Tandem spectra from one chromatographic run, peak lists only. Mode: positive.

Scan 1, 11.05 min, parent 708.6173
121.080 0.09, 125.038 0.10, 365.365 0.08, 495.337 0.28, 496.336 0.08, 497.349 0.10, 544.259 0.12, 551.413 0.69, 552.410 0.12, 553.414 0.10
607.480 0.67, 608.482 0.41, 609.485 0.16, 663.554 1.00, 663.621 0.10, 664.555 0.19, 665.560 0.12, 666.584 0.11, 669.328 0.09, 687.582 0.14
688.580 0.08, 706.700 0.09

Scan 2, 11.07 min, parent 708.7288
249.208 0.08, 311.278 0.08, 416.366 0.10, 445.759 0.12, 495.422 0.20, 496.414 0.15, 551.501 0.38, 552.503 0.22, 553.506 0.10, 554.497 0.08
565.733 0.10, 606.600 0.09, 607.575 1.00, 608.579 0.29, 609.588 0.24, 610.612 0.09, 663.657 0.43, 664.605 0.09, 664.662 0.29, 664.758 0.11
686.667 0.13, 706.681 0.10

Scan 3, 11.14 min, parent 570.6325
122.099 0.12, 124.105 0.07, 159.998 0.06, 179.186 0.06, 187.097 0.06, 217.994 0.06, 242.286 0.06, 266.318 0.06, 268.304 0.06, 270.317 0.06
282.319 0.07, 283.309 0.14, 284.327 0.06, 297.213 0.07, 304.203 0.08, 311.343 1.00, 311.385 0.07, 312.344 0.26, 331.396 0.07, 383.359 0.08
455.425 0.06, 568.650 0.08

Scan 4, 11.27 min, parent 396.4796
97.117 0.09, 98.111 0.12, 123.065 0.09, 123.138 0.08, 130.142 0.10, 135.024 0.10, 137.143 0.08, 142.184 0.09, 158.180 0.09, 167.053 0.08
267.337 0.10, 268.326 0.08, 280.163 0.08, 284.334 0.26, 285.342 0.08, 294.361 0.09, 308.376 0.12, 312.363 0.08, 326.393 0.10, 331.681 0.12
352.403 0.08, 396.479 1.00

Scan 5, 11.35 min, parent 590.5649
97.074 0.13, 124.123 0.15, 148.089 0.13, 165.089 0.13, 258.275 0.13, 264.265 0.12, 268.299 0.14, 278.145 0.11, 296.253 0.12, 306.279 0.13
307.271 0.15, 308.307 0.12, 323.304 0.25, 324.306 0.12, 324.334 0.13, 395.283 0.18, 534.468 0.13, 534.606 0.13, 574.676 0.14, 587.476 0.17
588.510 0.12, 590.563 1.00

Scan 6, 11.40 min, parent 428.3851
111.044 0.16, 121.103 0.12, 198.229 0.13, 201.120 0.10, 215.132 0.14, 223.905 0.08, 224.828 0.14, 228.163 0.13, 254.290 0.11, 271.148 0.13
296.249 0.13, 302.145 0.13, 324.340 0.13, 381.272 0.06, 408.459 0.09, 410.458 0.12, 426.364 0.05, 426.476 0.17, 428.388 1.00

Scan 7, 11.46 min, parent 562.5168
124.092 0.14, 125.088 0.06, 126.110 0.08, 141.089 0.07, 164.153 0.07, 242.286 0.07, 247.246 0.06, 268.269 0.07, 279.214 0.07, 284.283 0.08
303.229 0.08, 306.282 0.07, 334.344 0.06, 375.104 0.07, 381.234 0.10, 392.210 0.07, 393.160 0.07, 559.369 0.11, 559.469 0.09, 560.380 0.08
560.495 0.17, 562.516 1.00

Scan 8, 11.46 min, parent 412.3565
119.082 0.09, 124.089 0.09, 125.061 0.10, 125.128 0.09, 138.134 0.14, 153.109 0.15, 172.174 0.11, 199.146 0.13, 209.088 0.10, 215.170 0.09
231.094 0.11, 231.206 0.11, 256.266 0.21, 277.175 0.10, 299.202 0.10, 351.339 0.09, 356.684 0.13, 369.264 0.11, 393.420 0.10, 410.436 0.33
410.475 0.27, 412.356 1.00

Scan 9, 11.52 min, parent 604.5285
162.999 0.14, 257.805 0.11, 268.297 0.10, 286.323 0.12, 303.190 0.11, 319.314 0.10, 321.227 0.14, 340.353 0.10, 391.278 0.11, 447.381 0.11
448.277 0.16, 494.563 0.11, 540.532 0.12, 547.449 0.10, 562.530 0.12, 595.091 0.10, 600.899 0.11, 601.472 0.16, 602.480 0.11, 602.532 0.12
602.570 0.11, 604.526 1.00

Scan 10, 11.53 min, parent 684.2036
147.064 0.40, 150.049 0.35, 225.040 0.76, 226.045 0.30, 239.093 0.56, 240.097 0.46, 281.053 0.29, 299.069 0.40, 304.029 0.25, 341.019 0.34
355.072 0.75, 356.068 0.45, 359.027 1.00, 360.026 0.51, 361.028 0.55, 429.087 0.82, 430.090 0.26, 431.087 0.40, 494.565 0.30, 615.493 0.45
616.498 0.27, 682.599 0.26

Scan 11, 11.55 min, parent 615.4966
97.103 0.09, 120.043 0.10, 124.083 0.09, 190.052 0.11, 257.175 0.09, 282.278 0.10, 284.303 0.12, 285.302 0.09, 291.235 0.11, 313.033 0.10
338.307 0.09, 343.276 0.10, 359.344 0.09, 361.272 0.13, 362.310 0.14, 371.208 0.10, 377.252 0.12, 377.296 0.10, 463.733 0.13, 574.518 0.12
575.520 0.10, 615.497 1.00

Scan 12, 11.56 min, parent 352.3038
100.022 0.06, 124.995 0.08, 137.095 0.07, 145.103 0.07, 150.092 0.09, 179.140 0.07, 182.100 0.09, 207.204 0.07, 217.076 0.07, 235.119 0.08
245.185 0.08, 252.267 0.10, 254.139 0.09, 267.070 0.08, 271.176 0.06, 283.178 0.10, 292.125 0.07, 293.169 0.09, 310.181 0.08, 311.169 0.09
312.106 0.07, 352.305 1.00

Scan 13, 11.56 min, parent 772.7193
110.073 0.11, 127.081 0.11, 163.149 0.08, 169.031 0.09, 177.047 0.08, 184.074 0.12, 206.892 0.09, 225.076 0.09, 229.003 0.08, 247.044 0.09
250.081 0.09, 257.130 0.10, 292.159 0.09, 494.567 1.00, 495.569 0.25, 605.549 0.08, 616.511 0.08, 641.516 0.10, 702.637 0.13, 769.676 0.23
770.462 0.09, 770.664 0.16

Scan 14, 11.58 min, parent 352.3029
94.074 0.10, 107.086 0.12, 122.057 0.09, 123.043 0.09, 132.013 0.09, 163.083 0.11, 163.111 0.10, 170.105 0.09, 172.091 0.16, 210.892 0.11
211.039 0.08, 217.079 0.07, 227.148 0.09, 228.155 0.11, 235.092 0.07, 265.086 0.08, 284.303 0.07, 287.206 0.07, 292.224 0.07, 311.362 0.09
350.350 0.07, 352.305 1.00

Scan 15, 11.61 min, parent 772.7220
95.085 0.13, 110.069 0.13, 184.073 0.18, 229.004 0.13, 252.268 0.16, 264.264 0.27, 265.279 0.13, 289.144 0.15, 293.204 0.15, 326.179 0.12
336.348 0.13, 493.988 0.14, 494.570 1.00, 495.569 0.38, 496.573 0.38, 501.367 0.16, 574.554 0.13, 633.576 0.12, 641.516 0.19, 642.535 0.13
769.632 0.20, 770.677 0.13

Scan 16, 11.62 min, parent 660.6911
123.110 0.16, 133.111 0.16, 184.156 0.14, 192.167 0.11, 215.154 0.12, 247.200 0.15, 247.244 0.31, 252.307 0.11, 264.309 0.45, 280.304 0.13
286.357 0.10, 299.107 0.10, 306.336 0.14, 382.470 0.12, 408.363 0.11, 558.633 0.12, 559.201 0.11, 602.601 0.11, 618.690 0.11, 642.717 0.11
644.763 0.12, 660.691 1.00

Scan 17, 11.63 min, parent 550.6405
97.116 0.13, 124.106 0.13, 139.172 0.13, 250.297 0.17, 252.306 0.30, 264.309 1.00, 265.318 0.52, 279.328 0.20, 282.322 0.25, 283.338 0.13
284.338 0.20, 285.349 0.13, 286.356 0.21, 296.339 0.12, 297.346 0.12, 353.248 0.12, 382.431 0.12, 524.146 0.13, 532.625 0.41, 533.629 0.35
547.656 0.12, 550.637 0.51

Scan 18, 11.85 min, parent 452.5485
102.106 0.05, 112.096 0.05, 123.904 0.07, 149.003 0.05, 155.183 0.04, 182.177 0.05, 198.124 0.04, 227.819 0.06, 228.264 0.11, 229.277 0.04
256.298 0.09, 257.154 0.05, 284.337 0.05, 312.189 0.05, 314.392 0.05, 317.168 0.05, 341.258 0.05, 359.286 0.07, 391.422 0.05, 409.429 0.06
425.336 0.05, 452.549 1.00

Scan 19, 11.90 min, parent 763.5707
97.064 0.07, 111.116 0.07, 124.085 0.07, 167.026 0.08, 184.073 1.00, 184.102 0.12, 185.077 0.10, 186.083 0.06, 210.995 0.08, 213.103 0.08
287.138 0.08, 309.278 0.09, 399.242 0.08, 482.527 0.13, 494.565 0.16, 495.574 0.11, 522.606 0.07, 630.508 0.06, 760.589 0.10, 760.648 0.09
760.842 0.11, 763.575 0.20

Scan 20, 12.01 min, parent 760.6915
104.123 0.10, 132.123 0.11, 165.013 0.13, 183.787 0.12, 184.100 1.00, 185.101 0.13, 235.088 0.12, 261.292 0.09, 283.298 0.09, 307.193 0.10
313.229 0.08, 405.155 0.09, 444.419 0.08, 495.652 0.09, 517.620 0.12, 525.461 0.08, 539.672 0.08, 571.484 0.10, 574.572 0.11, 683.571 0.10
697.570 0.09, 760.690 0.12

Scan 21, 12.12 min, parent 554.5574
48.937 0.16, 109.098 0.17, 132.105 0.20, 136.060 0.16, 167.089 0.15, 256.262 0.35, 263.323 0.15, 266.275 0.16, 280.296 0.17, 282.902 0.16
284.295 0.26, 284.348 0.17, 284.841 0.15, 297.226 0.28, 383.297 0.16, 509.325 0.15, 534.559 0.32, 535.554 0.39, 536.543 0.31, 551.621 0.20
552.607 0.44, 554.563 1.00

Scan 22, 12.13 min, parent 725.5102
109.103 0.15, 120.968 0.16, 149.131 0.16, 164.009 0.23, 166.020 0.15, 184.081 0.15, 186.074 0.19, 265.285 0.19, 270.987 0.17, 279.255 0.18
283.293 0.16, 336.327 0.15, 361.275 0.15, 374.310 0.16, 386.237 0.14, 532.364 0.15, 542.483 0.15, 588.459 0.16, 588.531 1.00, 589.525 0.45
605.537 0.19, 658.622 0.21

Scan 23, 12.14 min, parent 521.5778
155.088 0.16, 254.282 0.32, 264.269 0.93, 265.266 0.26, 266.287 0.21, 268.301 0.71, 272.294 0.20, 282.277 0.38, 282.320 0.29, 286.309 0.27
339.386 0.16, 397.036 0.16, 457.678 0.17, 464.518 0.35, 466.201 0.20, 481.898 0.22, 482.527 0.21, 497.566 0.18, 506.567 0.21, 508.112 0.16
519.566 0.23, 521.577 1.00

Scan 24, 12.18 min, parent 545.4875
122.098 0.14, 125.106 0.13, 130.106 0.15, 193.014 0.15, 197.126 0.14, 252.273 0.26, 264.269 1.00, 265.275 0.14, 282.277 0.22, 331.156 0.12
348.294 0.14, 423.377 0.14, 445.294 0.13, 455.995 0.13, 497.303 0.12, 504.336 0.14, 506.365 0.16, 508.460 0.14, 542.480 0.16, 542.608 0.13
543.409 0.23, 543.558 0.21

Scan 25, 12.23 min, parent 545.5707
95.034 0.03, 95.096 0.04, 124.141 0.04, 135.042 0.06, 148.964 0.04, 179.134 0.04, 233.264 0.03, 249.218 0.04, 252.301 0.07, 264.307 0.11
265.311 0.05, 282.321 0.04, 476.667 0.04, 479.828 0.04, 499.509 0.03, 526.087 0.04, 542.548 0.04, 542.646 0.05, 543.403 0.04, 543.623 0.04
543.662 0.06, 545.570 1.00

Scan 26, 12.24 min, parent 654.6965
121.001 0.19, 123.137 0.19, 132.121 1.00, 143.103 0.17, 166.981 0.16, 169.153 0.20, 207.203 0.13, 218.169 0.14, 260.320 0.16, 264.277 0.13
264.306 0.17, 301.186 0.28, 301.348 0.19, 311.351 0.16, 352.379 0.13, 368.276 0.15, 384.434 0.14, 562.493 0.16, 588.616 0.39, 608.649 0.15
651.801 0.28, 652.664 0.20

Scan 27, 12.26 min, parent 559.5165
95.082 0.14, 118.086 0.18, 124.086 0.13, 133.084 0.17, 148.983 0.14, 186.935 0.17, 218.013 0.17, 218.918 0.14, 244.998 0.18, 275.258 0.14
291.224 0.14, 305.246 0.17, 341.057 0.15, 460.663 0.16, 473.274 0.15, 513.376 0.15, 515.192 0.13, 519.288 0.17, 556.516 0.14, 556.582 0.16
557.487 0.26, 559.518 1.00

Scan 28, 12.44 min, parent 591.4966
124.085 0.13, 151.065 0.13, 283.325 0.18, 306.264 0.13, 308.292 0.28, 309.298 0.24, 323.180 0.12, 325.328 0.17, 326.333 0.12, 327.295 0.12
335.274 0.13, 336.281 0.12, 337.208 0.14, 351.213 0.12, 358.372 0.14, 359.351 0.12, 379.282 0.13, 395.332 0.11, 482.533 0.14, 520.586 0.12
589.542 0.27, 591.498 1.00

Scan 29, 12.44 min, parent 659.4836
133.089 0.15, 165.100 0.12, 175.150 0.15, 247.219 0.14, 249.142 0.17, 275.929 0.14, 300.032 0.13, 330.944 0.13, 341.253 0.16, 395.308 0.12
403.208 0.13, 406.403 0.13, 573.575 0.13, 591.496 1.00, 592.501 0.59, 592.560 0.19, 593.501 0.27, 600.488 0.13, 613.539 0.14, 656.541 0.22
657.392 0.13, 657.521 0.13

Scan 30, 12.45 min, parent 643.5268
93.077 0.23, 119.069 0.14, 121.060 0.15, 122.886 0.14, 123.117 0.18, 164.118 0.13, 200.166 0.16, 233.078 0.15, 237.215 0.18, 262.249 0.15
264.261 0.15, 286.300 0.14, 292.223 0.14, 369.341 0.16, 375.297 0.16, 377.387 0.13, 391.279 0.14, 493.553 0.13, 557.440 0.14, 605.527 0.14
641.561 0.15, 643.531 1.00

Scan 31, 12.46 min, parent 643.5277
97.115 0.10, 98.099 0.09, 124.087 0.13, 133.084 0.11, 135.121 0.10, 214.993 0.10, 225.181 0.09, 227.127 0.10, 280.798 0.12, 282.315 0.11
311.186 0.11, 336.187 0.11, 488.528 0.21, 503.522 0.09, 510.589 0.10, 540.876 0.13, 587.538 0.10, 605.505 0.10, 627.609 0.10, 640.570 0.10
640.650 0.12, 643.525 1.00

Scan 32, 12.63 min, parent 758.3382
149.068 0.27, 167.082 0.16, 184.102 0.81, 221.117 0.19, 239.134 0.27, 281.097 0.41, 295.149 0.27, 297.172 0.14, 299.110 1.00, 300.111 0.28
341.076 0.14, 355.126 0.54, 359.090 0.48, 360.085 0.31, 415.100 0.21, 416.097 0.19, 429.159 0.25, 430.159 0.23, 503.189 0.39, 504.187 0.18
506.178 0.14, 573.583 0.19

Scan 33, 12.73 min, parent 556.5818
194.138 0.11, 213.207 0.12, 223.095 0.11, 226.130 0.12, 239.120 0.11, 259.088 0.12, 261.117 0.11, 282.316 0.11, 285.262 0.11, 312.292 0.18
343.236 0.15, 351.333 0.12, 354.069 0.13, 422.484 0.13, 468.437 0.12, 508.548 0.26, 511.502 0.16, 512.455 0.12, 518.574 0.16, 536.594 0.13
554.556 0.18, 556.581 1.00

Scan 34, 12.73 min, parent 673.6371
123.091 0.09, 124.090 0.11, 133.089 0.12, 133.105 0.12, 151.144 0.09, 163.102 0.12, 164.126 0.09, 165.059 0.09, 166.097 1.00, 167.100 0.15
167.126 0.24, 189.116 0.09, 324.167 0.11, 330.211 0.09, 343.232 0.11, 400.328 0.10, 445.372 0.10, 467.500 0.09, 556.174 0.10, 573.507 0.09
613.518 0.14, 670.616 0.13

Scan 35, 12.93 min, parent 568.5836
123.094 0.04, 125.140 0.07, 196.871 0.04, 238.248 0.05, 249.221 0.04, 255.282 0.04, 267.159 0.05, 268.300 0.05, 279.152 0.04, 282.314 0.05
284.298 0.13, 286.268 0.04, 300.272 0.04, 313.277 0.11, 410.792 0.04, 415.276 0.06, 464.167 0.04, 508.550 0.05, 530.531 0.21, 531.537 0.06
550.563 0.12, 568.585 1.00

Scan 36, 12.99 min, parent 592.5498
127.115 0.13, 135.006 0.13, 163.004 0.13, 166.094 0.15, 216.922 0.11, 254.275 0.11, 255.293 0.11, 292.263 0.13, 307.288 0.11, 322.318 0.24
323.190 0.16, 341.326 0.11, 344.787 0.11, 391.357 0.11, 471.318 0.11, 482.532 0.11, 492.556 0.16, 510.547 0.11, 589.490 0.11, 590.552 0.38
590.639 0.12, 592.546 1.00

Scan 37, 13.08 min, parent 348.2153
124.083 0.08, 125.088 0.04, 132.095 0.06, 136.073 0.07, 148.086 0.43, 166.102 0.05, 187.123 0.06, 187.817 0.05, 195.177 0.05, 205.083 0.05
206.139 0.05, 207.119 0.05, 207.152 0.04, 208.125 0.05, 230.140 1.00, 230.181 0.06, 231.144 0.21, 246.148 0.07, 248.148 0.08, 276.101 0.04
289.139 0.05, 304.173 0.05

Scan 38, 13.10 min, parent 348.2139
94.982 0.06, 113.098 0.05, 124.932 0.05, 144.087 0.05, 148.087 0.59, 149.089 0.07, 160.099 0.07, 165.113 0.15, 166.096 0.12, 177.158 0.06
185.116 0.08, 189.115 0.09, 192.071 0.06, 203.144 0.06, 206.140 0.20, 212.195 0.07, 230.140 1.00, 230.928 0.06, 231.143 0.30, 248.152 0.08
248.191 0.06, 304.160 0.06

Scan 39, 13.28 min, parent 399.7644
121.118 0.25, 163.012 0.19, 184.071 1.00, 216.979 0.17, 233.084 0.29, 255.011 0.23, 256.000 0.83, 264.268 0.37, 270.043 0.17, 274.015 0.30
329.199 0.21, 339.217 0.28, 357.234 0.36, 357.267 0.23, 359.244 0.17, 361.735 0.21, 370.245 0.33, 371.255 0.39, 379.242 0.39, 379.752 0.21
380.266 0.21, 388.251 0.21

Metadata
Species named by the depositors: Pseudomonas aeruginosa group
MS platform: maXis
Material: sputum culture in artificial CF medium
Setting: pH 5.5
Health: cystic fibrosis
Dataset: WinCF pH Experiments
